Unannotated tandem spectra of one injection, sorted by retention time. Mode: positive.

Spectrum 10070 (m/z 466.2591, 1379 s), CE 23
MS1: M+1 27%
# m/z	rel. int.
300.089	1.00
79.997	0.89
114.142	0.88
242.798	0.82
69.007	0.78

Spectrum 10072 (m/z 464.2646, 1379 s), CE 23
# m/z	rel. int.
202.089	1.00
277.195	0.71
114.074	0.58
346.387	0.57
323.356	0.56
189.138	0.55
232.225	0.55
87.981	0.53
59.000	0.52
415.904	0.49
73.892	0.48
74.903	0.47

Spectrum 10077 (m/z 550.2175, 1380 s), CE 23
# m/z	rel. int.
228.965	1.00
375.820	0.88
369.734	0.88
314.210	0.86
263.004	0.84
146.809	0.80
70.944	0.75
65.039	0.74

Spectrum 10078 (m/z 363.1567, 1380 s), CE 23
# m/z	rel. int.
363.156	1.00
271.101	0.14
201.815	0.14
213.032	0.14
75.002	0.13
61.931	0.13
61.934	0.13
143.055	0.12
55.937	0.12
73.892	0.11

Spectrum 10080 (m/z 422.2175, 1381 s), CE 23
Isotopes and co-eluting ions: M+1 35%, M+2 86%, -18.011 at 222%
# m/z	rel. int.
228.964	1.00
124.051	0.95
116.007	0.91
63.069	0.89

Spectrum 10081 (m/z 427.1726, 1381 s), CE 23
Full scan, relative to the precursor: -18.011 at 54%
# m/z	rel. int.
427.172	1.00
145.012	0.23
270.812	0.19
77.090	0.19

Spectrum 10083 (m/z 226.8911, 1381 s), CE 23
# m/z	rel. int.
202.089	1.00
226.891	0.91
189.884	0.60
109.043	0.54

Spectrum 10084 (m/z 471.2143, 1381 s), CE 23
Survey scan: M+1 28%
# m/z	rel. int.
471.214	1.00
221.817	0.14
152.814	0.12
71.891	0.12

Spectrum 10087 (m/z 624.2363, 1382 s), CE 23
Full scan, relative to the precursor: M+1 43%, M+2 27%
# m/z	rel. int.
228.969	1.00
202.089	0.97
459.754	0.70
105.130	0.61
371.209	0.60
233.854	0.57
291.205	0.56
70.882	0.50

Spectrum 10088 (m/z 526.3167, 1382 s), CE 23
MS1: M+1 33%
# m/z	rel. int.
228.967	1.00
426.999	0.70
423.200	0.69
111.988	0.65
359.767	0.58
140.839	0.57
365.878	0.57

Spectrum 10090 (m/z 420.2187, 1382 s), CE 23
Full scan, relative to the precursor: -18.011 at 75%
# m/z	rel. int.
271.999	1.00
266.819	0.85
69.100	0.83
175.196	0.73

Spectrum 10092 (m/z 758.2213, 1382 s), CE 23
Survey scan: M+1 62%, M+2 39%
# m/z	rel. int.
299.062	1.00
429.088	0.49
503.107	0.42
355.070	0.40
415.036	0.39
281.051	0.31
359.029	0.28
239.095	0.16
221.085	0.14
225.043	0.12
341.018	0.11
167.055	0.09
149.045	0.09
202.089	0.08
758.221	0.08
201.122	0.05
228.149	0.04
283.082	0.04
538.725	0.04
463.263	0.04

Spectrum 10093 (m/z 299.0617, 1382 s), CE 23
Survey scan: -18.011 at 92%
# m/z	rel. int.
202.089	1.00
299.061	0.79
225.128	0.78
146.058	0.59
103.988	0.51
59.012	0.47

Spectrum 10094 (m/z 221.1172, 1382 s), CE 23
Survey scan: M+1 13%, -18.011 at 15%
# m/z	rel. int.
221.117	1.00
90.977	0.24
165.017	0.06
66.004	0.06

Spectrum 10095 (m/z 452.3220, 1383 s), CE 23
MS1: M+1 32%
# m/z	rel. int.
228.966	1.00
128.860	0.87
88.978	0.81
437.105	0.78
191.116	0.76
185.087	0.76
62.898	0.74
214.877	0.71
145.123	0.68

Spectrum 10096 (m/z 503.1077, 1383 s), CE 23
# m/z	rel. int.
299.062	1.00
281.051	0.76
415.036	0.47
325.122	0.38
253.031	0.37
237.060	0.36

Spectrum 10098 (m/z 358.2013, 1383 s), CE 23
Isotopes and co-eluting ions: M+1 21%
# m/z	rel. int.
62.938	1.00
53.988	0.99
61.019	0.95

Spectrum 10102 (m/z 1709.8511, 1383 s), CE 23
# m/z	rel. int.
722.864	1.00
513.076	0.97
254.936	0.96
333.718	0.92
629.406	0.91
167.189	0.91
710.300	0.87
445.272	0.85
621.005	0.83
495.476	0.78

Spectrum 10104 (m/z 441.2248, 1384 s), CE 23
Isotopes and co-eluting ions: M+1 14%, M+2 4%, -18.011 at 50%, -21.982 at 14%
# m/z	rel. int.
441.224	1.00
364.221	0.03
55.064	0.03
112.056	0.03
275.240	0.03
54.034	0.03
100.042	0.03

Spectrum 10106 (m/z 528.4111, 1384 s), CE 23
# m/z	rel. int.
202.089	1.00
484.833	0.54
257.089	0.53
306.222	0.53
231.055	0.51

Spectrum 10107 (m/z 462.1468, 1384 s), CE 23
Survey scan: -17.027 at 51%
# m/z	rel. int.
202.089	1.00
330.007	0.61
132.118	0.53
373.216	0.53
102.925	0.50

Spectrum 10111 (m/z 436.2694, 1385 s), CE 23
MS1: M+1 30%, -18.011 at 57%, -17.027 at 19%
# m/z	rel. int.
228.969	1.00
389.436	0.53
193.854	0.52
297.053	0.52
68.922	0.48

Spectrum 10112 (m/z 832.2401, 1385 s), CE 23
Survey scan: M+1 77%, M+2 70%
# m/z	rel. int.
355.069	1.00
221.084	0.22
429.087	0.20
239.095	0.17
299.062	0.15
503.109	0.12
281.051	0.11
228.817	0.08
412.066	0.08
239.878	0.08
102.062	0.08

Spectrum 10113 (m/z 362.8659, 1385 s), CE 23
# m/z	rel. int.
294.878	1.00
233.055	0.68
74.023	0.53

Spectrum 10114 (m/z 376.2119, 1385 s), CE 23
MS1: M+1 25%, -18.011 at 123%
# m/z	rel. int.
178.017	1.00
110.905	0.85
211.912	0.81
230.843	0.77

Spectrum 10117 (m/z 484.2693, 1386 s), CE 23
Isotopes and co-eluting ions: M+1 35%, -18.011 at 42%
# m/z	rel. int.
484.276	1.00
103.959	0.38
237.780	0.35
452.182	0.34
468.158	0.33
345.730	0.33
77.944	0.33
469.560	0.32
180.922	0.32
389.404	0.30

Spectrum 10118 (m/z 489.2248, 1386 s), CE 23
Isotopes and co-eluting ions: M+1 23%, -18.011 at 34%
# m/z	rel. int.
489.225	1.00
228.960	0.10
228.973	0.06
446.884	0.06
208.753	0.06
108.960	0.05
157.947	0.05
107.043	0.05
235.279	0.05

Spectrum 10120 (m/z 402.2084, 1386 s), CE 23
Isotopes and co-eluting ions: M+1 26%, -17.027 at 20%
# m/z	rel. int.
82.093	1.00
381.998	0.96
213.914	0.90
201.893	0.88
66.901	0.87
123.145	0.84
54.025	0.83

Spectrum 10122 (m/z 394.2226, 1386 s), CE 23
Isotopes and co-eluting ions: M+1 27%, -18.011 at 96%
# m/z	rel. int.
228.969	1.00
114.018	0.80
53.082	0.58

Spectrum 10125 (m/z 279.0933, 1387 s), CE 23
# m/z	rel. int.
279.093	1.00
228.966	0.11
177.145	0.06
150.860	0.05
89.940	0.05

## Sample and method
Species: Homo sapiens
MS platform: Thermo Orbitrap Exploris 240
This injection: strain: HFF-hTERT fibroblasts; time: 48 hours post infection; material: cultured fibroblast cells; treatment: HCMV infection (TB40/E-GFP); sample source: Primary human fibroblast cells (HFF)
Data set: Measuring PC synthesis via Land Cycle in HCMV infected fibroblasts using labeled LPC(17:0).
